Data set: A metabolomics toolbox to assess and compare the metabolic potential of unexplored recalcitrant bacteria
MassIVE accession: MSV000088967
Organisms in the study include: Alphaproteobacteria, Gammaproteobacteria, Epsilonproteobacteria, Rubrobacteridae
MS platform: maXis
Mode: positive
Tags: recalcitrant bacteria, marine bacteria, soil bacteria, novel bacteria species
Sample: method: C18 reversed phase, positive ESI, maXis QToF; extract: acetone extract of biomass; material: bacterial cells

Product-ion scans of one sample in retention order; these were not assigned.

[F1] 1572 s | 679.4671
70.065:1 283.264:2 309.279:3 677.476:1 679.468:100

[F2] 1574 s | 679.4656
309.281:2 679.469:100

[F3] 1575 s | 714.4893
309.279:2 714.488:100

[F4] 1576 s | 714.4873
309.278:3 714.488:100

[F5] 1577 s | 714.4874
309.279:3 714.488:100

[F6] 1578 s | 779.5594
69.033:1 85.028:2 95.085:1 97.028:1 495.293:1 497.311:1 509.310:1 511.325:1 523.325:1 525.339:1 779.565:100

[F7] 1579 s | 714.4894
309.279:3 310.283:1 714.488:100

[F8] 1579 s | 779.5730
69.034:2 85.028:2 495.291:2 497.307:1 509.308:1 511.325:1 525.337:1 714.487:1 779.563:100

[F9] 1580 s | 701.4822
309.279:7 701.480:100

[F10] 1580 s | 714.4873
309.279:4 310.283:1 714.488:100

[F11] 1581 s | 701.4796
309.279:6 701.481:100

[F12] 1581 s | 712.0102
83.085:5 271.151:7 309.278:100 310.283:21

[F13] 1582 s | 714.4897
309.279:4 310.283:1 714.489:100

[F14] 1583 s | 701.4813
283.264:1 309.280:3 701.481:100

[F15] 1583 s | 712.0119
271.153:7 309.279:100 310.283:22

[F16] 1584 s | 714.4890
309.279:4 310.281:1 714.488:100

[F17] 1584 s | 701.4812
283.262:2 309.279:3 310.282:1 701.481:100

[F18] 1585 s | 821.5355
497.308:4 753.547:100 754.550:44 755.553:13 819.546:6

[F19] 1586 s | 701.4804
283.263:1 309.280:2 701.481:100

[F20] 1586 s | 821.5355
753.549:100 754.552:53 755.553:11 819.540:5

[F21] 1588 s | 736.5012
309.278:3 701.478:6 701.982:5 736.501:100

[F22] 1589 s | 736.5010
309.277:3 701.477:2 701.985:2 736.501:100

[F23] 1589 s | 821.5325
497.307:3 753.548:100 754.552:45 755.556:11

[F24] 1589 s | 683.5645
401.313:4 683.569:100

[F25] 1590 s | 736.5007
309.279:3 310.281:1 701.478:1 736.501:100

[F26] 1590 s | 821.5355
753.547:100 754.551:38 755.553:11 819.541:3

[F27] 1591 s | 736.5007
309.279:4 310.282:1 736.501:100

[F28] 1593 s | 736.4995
309.279:4 310.282:1 736.501:100

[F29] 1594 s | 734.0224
69.070:9 83.086:6 309.279:100 310.283:26 734.021:8

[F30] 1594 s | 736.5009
309.278:5 310.282:1 736.501:100

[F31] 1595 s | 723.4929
723.493:100

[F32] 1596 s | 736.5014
309.279:5 310.282:1 736.500:100

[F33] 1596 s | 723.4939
283.263:2 309.279:2 723.492:100

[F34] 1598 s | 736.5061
309.279:5 310.283:1 736.501:100

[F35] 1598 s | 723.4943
283.261:2 309.280:2 723.493:100

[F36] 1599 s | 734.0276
97.101:5 309.279:100 310.282:23 731.593:5 731.983:8 734.021:6

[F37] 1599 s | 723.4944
283.263:2 309.279:1 723.493:100

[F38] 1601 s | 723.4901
283.262:1 309.279:1 723.493:100

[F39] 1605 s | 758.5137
309.278:4 723.494:6 758.513:100

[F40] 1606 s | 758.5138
309.279:4 758.514:100
